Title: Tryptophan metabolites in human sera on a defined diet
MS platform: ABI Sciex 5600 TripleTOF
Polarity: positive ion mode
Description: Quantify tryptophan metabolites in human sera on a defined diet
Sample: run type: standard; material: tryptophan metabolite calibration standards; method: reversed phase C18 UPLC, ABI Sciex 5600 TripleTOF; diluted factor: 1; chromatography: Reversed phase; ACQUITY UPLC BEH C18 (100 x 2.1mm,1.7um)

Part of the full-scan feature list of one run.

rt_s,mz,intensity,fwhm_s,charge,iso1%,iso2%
552,71.934,5.8e2,32,-,-,-
552,55.012,3.5e2,110,-,-,-
554,352.355,8.2e2,16,-,-,-
554,100.965,8.0e2,21,-,-,-
554,141.972,7.6e2,30,-,-,-
554,114.982,7.5e2,21,-,-,-
554,159.981,6.3e2,18,-,-,-
554,119.097,6.2e2,7,-,-,-
554,217.130,5.8e2,34,-,-,-
554,239.117,5.0e2,23,-,-,-
554,114.102,4.2e2,14,-,-,-
554,118.097,4.2e2,23,-,-,-
554,162.014,3.4e2,18,-,-,-
554,99.958,3.3e2,18,-,-,-
554,372.149,3.1e2,12,-,-,-
554,155.018,2.9e2,18,-,-,-
554,145.968,2.8e2,23,-,-,-
554,209.142,2.7e2,18,-,-,-
554,125.978,2.6e2,23,-,-,-
554,155.987,2.6e2,12,-,-,-
554,135.958,2.5e2,18,-,-,-
554,109.111,2.4e2,18,-,-,-
554,102.963,2.3e2,12,-,-,-
554,152.086,2.3e2,11,-,-,-
554,144.116,2.3e2,14,-,-,-
557,69.999,4.5e2,21,-,-,-
564,261.159,2.8e2,21,-,-,-
577,217.884,2.5e2,14,-,-,-
577,237.175,2.5e2,14,-,-,-
582,313.188,4.5e2,12,-,-,-
589,56.053,2.7e2,53,-,-,-
591,213.134,3.9e2,14,-,-,-
591,383.343,3.2e2,18,-,-,-
612,221.176,2.6e2,18,-,-,-
612,237.137,2.4e2,14,-,-,-
614,84.004,3.5e2,16,-,-,-
614,61.044,2.8e2,18,-,-,-
616,172.995,2.8e2,39,-,-,-
616,110.970,2.5e2,14,-,-,-
619,97.969,7.2e2,28,-,-,-
619,151.091,4.3e2,9,-,-,-
619,352.355,3.8e2,23,-,-,-
621,117.970,5.0e2,18,-,-,-
621,90.514,5.0e2,9,-,-,-
621,130.062,4.2e2,18,-,-,-
621,114.101,3.8e2,16,-,-,-
621,220.136,3.8e2,9,-,-,-
621,149.108,3.7e2,9,-,-,-
621,151.936,3.3e2,14,-,-,-
621,155.096,3.2e2,16,-,-,-
621,391.331,3.0e2,16,-,-,-
621,127.974,2.9e2,11,-,-,-
626,213.171,1.2e3,14,-,-,-
630,226.206,2.1e3,11,1,26,-
630,266.204,8.9e2,7,-,-,-
635,187.081,2.3e2,46,-,-,-
646,97.973,7.9e2,23,-,-,-
646,84.003,3.9e2,14,-,-,-
646,70.996,2.3e2,46,-,-,-
649,261.144,9.1e2,11,1,10,-
649,352.354,6.5e2,9,-,-,-
649,270.311,4.0e2,11,-,-,-
649,313.183,3.0e2,11,-,-,-
649,145.968,2.7e2,16,-,-,-
649,91.062,2.6e2,16,-,-,-
667,391.334,3.8e2,9,-,-,-
667,236.966,3.8e2,48,-,-,-
667,413.318,3.6e2,18,-,-,-
667,213.135,3.5e2,14,-,-,-
667,234.118,3.4e2,21,-,-,-
667,371.146,3.3e2,14,-,-,-
667,215.113,3.3e2,16,-,-,-
667,140.001,2.4e2,11,-,-,-
667,295.185,2.2e2,28,-,-,-
669,69.999,5.2e2,32,-,-,-
669,141.002,3.2e2,57,-,-,-
669,192.159,2.9e2,7,-,-,-
669,56.053,2.8e2,18,-,-,-
676,242.313,6.0e2,12,-,-,-
676,128.083,2.3e2,21,-,-,-
681,149.039,5.4e2,21,-,-,-
683,310.276,6.6e2,7,-,-,-
699,158.170,2.4e3,12,1,14,-
699,310.276,1.2e3,7,-,-,-
699,391.336,5.3e2,23,-,-,-
699,210.114,4.9e2,7,-,-,-
699,352.356,4.3e2,23,-,-,-
699,235.197,3.4e2,16,-,-,-
699,267.152,3.3e2,16,-,-,-
699,266.182,3.1e2,14,-,-,-
699,185.134,3.1e2,16,-,-,-
699,305.193,2.8e2,12,-,-,-
699,180.155,2.8e2,9,-,-,-
699,341.139,2.7e2,18,-,-,-
699,172.995,2.7e2,23,-,-,-
699,267.187,2.7e2,16,-,-,-
699,262.890,2.5e2,16,-,-,-
699,275.922,2.4e2,14,-,-,-
699,172.010,2.3e2,16,-,-,-
704,228.222,2.7e3,14,1,19,-
704,211.193,7.7e2,14,-,-,-
704,97.974,5.0e2,28,-,-,-
704,175.168,3.3e2,14,-,-,-
704,268.218,2.6e2,18,-,-,-
704,162.016,2.5e2,21,-,-,-
706,250.207,4.0e3,14,1,24,-
706,112.966,2.5e3,16,-,-,-
706,126.975,9.6e2,80,-,-,-
706,193.179,4.7e2,14,-,-,-
706,90.514,3.0e2,44,-,-,-
708,130.979,2.2e3,18,-,-,-
708,98.970,1.9e3,46,-,-,-
708,124.976,1.7e3,28,-,-,-
708,122.108,1.4e3,44,-,-,-
708,186.078,9.0e2,34,-,-,-
708,128.964,8.2e2,16,1,6,-
708,335.168,7.9e2,9,-,-,-
708,99.977,5.9e2,37,-,-,-
708,117.970,5.4e2,23,-,-,-
708,208.967,5.3e2,25,-,-,-
708,140.082,5.1e2,37,-,-,-
708,239.117,4.5e2,23,1,28,-
708,136.075,4.3e2,55,-,-,-
708,235.154,3.8e2,14,-,-,-
708,171.117,3.8e2,16,-,-,-
708,136.125,3.7e2,53,-,-,-
708,205.109,3.7e2,21,-,-,-
708,142.981,3.6e2,28,-,-,-
708,155.019,3.6e2,9,-,-,-
708,258.918,3.6e2,9,-,-,-
708,371.147,3.4e2,14,-,-,-
708,336.169,3.1e2,11,-,-,-
708,279.126,3.1e2,21,-,-,-
708,110.970,3.0e2,21,-,-,-
708,243.912,3.0e2,16,-,-,-
708,392.336,3.0e2,14,-,-,-
708,109.111,2.8e2,25,-,-,-
708,138.993,2.8e2,51,-,-,-
708,99.958,2.6e2,32,-,-,-
708,85.948,2.6e2,55,-,-,-
708,103.965,2.6e2,23,-,-,-
708,241.280,2.5e2,60,-,-,-
708,91.062,2.5e2,9,-,-,-
708,226.206,2.4e2,18,-,-,-
708,220.135,2.4e2,25,-,-,-
708,102.963,2.4e2,30,-,-,-
708,197.106,2.4e2,14,-,-,-
711,257.101,2.3e3,11,1,24,-
711,145.137,2.3e3,11,1,12,-
713,285.099,7.5e2,12,-,-,-
713,274.118,6.0e2,9,-,-,-
713,195.092,5.0e2,18,-,-,-
713,242.097,4.7e2,9,-,-,-
713,224.095,3.5e2,18,-,-,-
713,188.077,2.3e2,21,-,-,-
715,223.089,1.0e3,7,-,-,-
720,53.017,5.9e2,41,-,-,-
720,69.999,5.6e2,30,-,-,-
720,84.004,3.9e2,28,-,-,-
720,277.174,3.5e2,14,-,-,-
720,70.996,2.7e2,53,-,-,-
725,247.159,2.5e2,9,-,-,-
729,309.169,1.5e3,14,-,-,-
729,271.220,8.7e2,11,-,-,-
736,245.108,1.8e3,7,-,-,-
736,149.039,1.3e3,11,1,13,-
736,350.299,7.4e2,16,1,18,9
736,413.318,7.4e2,14,-,-,-
736,177.074,6.1e2,9,-,-,-
736,391.334,5.4e2,21,1,43,-
736,97.962,5.0e2,18,-,-,-
736,236.193,3.5e2,16,-,-,-
736,139.125,2.9e2,16,-,-,-
736,267.188,2.4e2,16,-,-,-
736,311.185,2.3e2,11,-,-,-
754,96.969,1.5e3,23,-,-,-
754,124.976,1.4e3,14,-,-,-
754,335.167,1.0e3,16,-,-,-
754,112.966,7.4e2,16,-,-,-
754,239.117,6.6e2,18,-,-,-
754,100.965,6.5e2,57,-,-,-
754,336.170,4.2e2,16,-,-,-
754,293.173,3.7e2,18,-,-,-
754,221.177,3.5e2,21,-,-,-
754,341.137,3.4e2,16,-,-,-
754,138.993,3.2e2,53,-,-,-
754,145.945,3.2e2,32,-,-,-
754,349.228,3.1e2,16,-,-,-
754,215.150,2.9e2,55,1,26,-
754,167.124,2.8e2,14,-,-,-
754,179.126,2.7e2,23,-,-,-
754,141.006,2.7e2,11,-,-,-
754,352.355,2.6e2,14,-,-,-
754,243.911,2.5e2,16,-,-,-
754,226.205,2.4e2,16,-,-,-
754,209.177,2.3e2,25,-,-,-
757,277.211,4.3e2,12,-,-,-
761,98.992,2.7e2,11,-,-,-
764,305.194,4.6e2,23,-,-,-
764,295.187,3.0e2,55,-,-,-
764,193.144,2.8e2,21,-,-,-
764,169.104,2.3e2,30,-,-,-
771,213.170,2.4e2,39,-,-,-
773,293.207,4.3e2,14,-,-,-
773,179.126,2.6e2,44,-,-,-
773,125.976,2.5e2,76,-,-,-
775,356.397,2.4e3,9,-,-,-
775,55.011,3.6e2,14,-,-,-
775,313.184,2.4e2,18,-,-,-
777,173.097,6.4e2,55,-,-,-
777,305.195,5.4e2,30,-,-,-
777,251.210,2.7e2,14,-,-,-
777,220.136,2.3e2,23,-,-,-
777,239.265,2.3e2,14,-,-,-
780,239.190,1.5e3,11,-,-,-
780,69.999,5.8e2,28,-,-,-
780,329.272,5.2e2,9,-,-,-
780,84.003,4.0e2,28,-,-,-
780,291.191,3.6e2,41,-,-,-
780,269.207,2.6e2,18,-,-,-
780,70.997,2.4e2,16,-,-,-
782,163.130,5.0e2,14,-,-,-
782,278.242,3.6e2,18,-,-,-
782,123.110,3.0e2,23,-,-,-
784,437.249,1.7e4,21,1,34,-
784,453.228,2.5e3,11,-,-,-
784,119.097,1.0e3,9,-,-,-
784,135.093,7.7e2,18,-,-,-
784,261.169,6.4e2,21,-,-,-
784,52.021,5.8e2,37,-,-,-
784,183.122,3.3e2,18,-,-,-
784,371.146,2.7e2,21,-,-,-
784,91.061,2.4e2,48,-,-,-
787,114.102,4.8e2,32,-,-,-
787,335.260,4.4e2,14,-,-,-
787,235.196,3.5e2,28,-,-,-
787,153.107,2.8e2,28,-,-,-
787,121.041,2.6e2,16,-,-,-
787,383.220,2.6e2,7,-,-,-
789,195.123,3.9e3,14,1,22,-
789,167.088,3.5e3,14,1,17,-
789,249.212,1.5e3,14,-,-,-
789,67.034,1.0e3,23,-,-,-
789,80.055,8.4e2,41,-,-,-
789,53.016,6.2e2,23,-,-,-
789,55.045,5.3e2,21,-,-,-
789,61.044,3.0e2,30,-,-,-
789,367.256,3.0e2,21,-,-,-
789,205.108,2.5e2,53,-,-,-
789,123.093,2.3e2,30,-,-,-
794,437.251,3.0e3,16,-,-,-
794,391.334,1.3e3,28,-,-,-
794,219.199,9.7e2,16,-,-,-
794,124.099,8.8e2,39,1,9,-
794,108.090,8.7e2,30,1,12,-
794,186.205,7.2e2,14,-,-,-
794,150.143,4.8e2,30,-,-,-
794,253.171,4.4e2,16,-,-,-
794,237.175,3.9e2,14,-,-,-
794,220.205,2.8e2,16,-,-,-
794,118.097,2.8e2,57,-,-,-
794,307.190,2.5e2,11,-,-,-
794,309.241,2.3e2,30,-,-,-
794,213.136,2.3e2,44,-,-,-
796,122.108,2.4e3,41,-,-,-
796,90.515,4.8e2,37,-,-,-
796,365.274,3.9e2,9,-,-,-
796,171.118,3.3e2,44,-,-,-
796,279.227,3.2e2,18,-,-,-
796,145.968,3.2e2,37,-,-,-
796,199.117,3.1e2,18,-,-,-
796,188.075,2.7e2,34,-,-,-
796,273.200,2.7e2,32,-,-,-
796,201.097,2.5e2,16,-,-,-
796,103.965,2.4e2,18,-,-,-
798,149.075,5.4e2,28,-,-,-
803,223.137,3.5e2,16,-,-,-
803,307.225,3.2e2,18,-,-,-
805,275.195,1.3e3,11,-,-,-
805,253.209,1.2e3,11,-,-,-
805,197.140,3.1e2,9,-,-,-
807,277.176,2.5e2,14,-,-,-
810,259.197,2.7e2,46,-,-,-
810,415.327,2.5e2,7,-,-,-
810,261.160,2.4e2,32,-,-,-
812,211.136,8.6e2,16,-,-,-
812,251.193,7.3e2,16,-,-,-
812,432.941,6.1e2,11,-,-,-
812,297.120,4.6e2,14,-,-,-
812,177.074,2.3e2,9,-,-,-
814,241.206,2.6e2,9,-,-,-
819,223.195,4.5e2,14,-,-,-
821,281.206,3.1e2,7,-,-,-
823,441.354,5.6e2,9,-,-,-
823,279.193,4.8e2,23,-,-,-
823,299.254,4.3e2,9,-,-,-
823,419.367,3.5e2,11,-,-,-
826,398.276,2.8e2,16,-,-,-
826,243.163,2.7e2,16,-,-,-
828,237.210,4.1e2,14,-,-,-
830,319.262,2.6e2,16,-,-,-
830,371.150,2.4e2,16,-,-,-
833,305.194,6.1e2,12,1,22,-
833,313.185,2.7e2,41,-,-,-
833,188.074,2.6e2,39,-,-,-
833,487.423,2.3e2,14,-,-,-
835,335.166,8.0e2,12,-,-,-
835,136.125,3.7e2,14,-,-,-
835,436.399,3.3e2,23,-,-,-
835,429.294,3.1e2,21,-,-,-
835,209.176,2.6e2,14,-,-,-
835,393.260,2.5e2,21,-,-,-
837,204.161,1.2e3,11,-,-,-
837,219.199,7.2e2,14,-,-,-
837,163.128,3.6e2,18,-,-,-
837,265.212,3.0e2,14,-,-,-
842,235.196,1.3e3,9,-,-,-
842,236.196,4.9e2,32,-,-,-
842,339.256,2.5e2,14,-,-,-
846,253.246,3.2e2,9,-,-,-
846,293.245,2.6e2,11,-,-,-
849,277.212,6.8e2,12,-,-,-
849,163.093,3.5e2,16,-,-,-
853,365.182,1.4e3,14,-,-,-
853,269.241,5.7e2,11,-,-,-
856,401.338,9.0e2,14,-,-,-
856,313.274,8.6e2,9,1,29,-
856,357.306,7.8e2,18,-,-,-
858,321.280,3.0e2,18,-,-,-
860,335.167,1.3e4,9,1,25,3
860,313.181,2.5e3,9,1,21,-
860,205.109,1.9e3,9,-,-,-
860,149.038,1.8e3,28,1,12,-
860,91.062,7.9e2,9,-,-,-
860,358.246,5.2e2,14,-,-,-
860,351.142,5.0e2,11,-,-,-
860,239.099,4.9e2,9,-,-,-
863,219.200,2.4e3,9,1,18,-
865,291.265,1.0e3,14,-,-,-
865,239.116,5.0e2,28,-,-,-
865,269.280,4.3e2,11,-,-,-
865,295.186,3.1e2,16,-,-,-
865,164.161,2.7e2,11,-,-,-
867,279.192,8.5e2,16,-,-,-
872,301.178,2.6e3,14,1,27,-
874,217.130,7.9e2,30,-,-,-
874,100.965,4.4e2,21,-,-,-
874,247.199,4.0e2,14,-,-,-
874,136.125,4.0e2,44,-,-,-
874,489.418,3.4e2,12,-,-,-
874,97.962,2.9e2,21,-,-,-
874,215.149,2.8e2,23,-,-,-
874,128.971,2.7e2,23,-,-,-
874,355.156,2.6e2,14,-,-,-
874,251.210,2.5e2,30,-,-,-
874,206.112,2.3e2,16,-,-,-
874,193.144,2.3e2,21,-,-,-
876,413.319,5.7e3,30,1,32,7
876,186.079,7.8e2,21,-,-,-
876,371.149,5.1e2,11,-,-,-
876,257.278,4.8e2,14,-,-,-
876,69.999,4.0e2,21,-,-,-
876,143.974,3.8e2,23,-,-,-
876,69.049,3.7e2,23,-,-,-
876,313.186,3.6e2,18,-,-,-
876,349.228,3.4e2,108,-,-,-
876,436.399,3.1e2,16,-,-,-
876,90.515,3.0e2,14,-,-,-
876,84.004,2.8e2,14,-,-,-
876,61.044,2.6e2,23,-,-,-
876,199.117,2.4e2,55,-,-,-
879,315.219,2.9e2,14,-,-,-
881,391.334,2.5e3,16,1,30,12
881,55.045,4.5e2,46,-,-,-
881,55.012,3.7e2,18,-,-,-
888,311.218,3.0e2,23,-,-,-
895,441.355,5.3e2,55,-,-,-
897,283.258,7.1e2,9,-,-,-
897,451.222,2.3e2,9,-,-,-
899,163.129,4.9e2,11,-,-,-
913,311.217,2.7e2,16,-,-,-
918,56.053,2.1e3,106,1,4,-
918,321.280,5.3e2,16,-,-,-
918,114.102,4.7e2,30,-,-,-
918,69.999,4.1e2,16,-,-,-
918,123.110,4.0e2,18,-,-,-
918,84.003,3.3e2,14,-,-,-
918,158.979,2.3e2,34,-,-,-
920,283.297,6.0e2,18,-,-,-
920,281.283,3.7e2,11,-,-,-
920,90.515,2.5e2,25,-,-,-
922,315.214,2.1e3,9,1,28,-
922,117.081,5.8e2,9,-,-,-
922,337.199,3.9e2,16,-,-,-
927,309.242,2.6e3,7,1,32,-
927,199.192,6.9e2,7,-,-,-
927,111.127,6.1e2,9,-,-,-
929,173.097,6.1e2,55,-,-,-
929,273.201,2.6e2,46,-,-,-
929,188.074,2.4e2,23,-,-,-
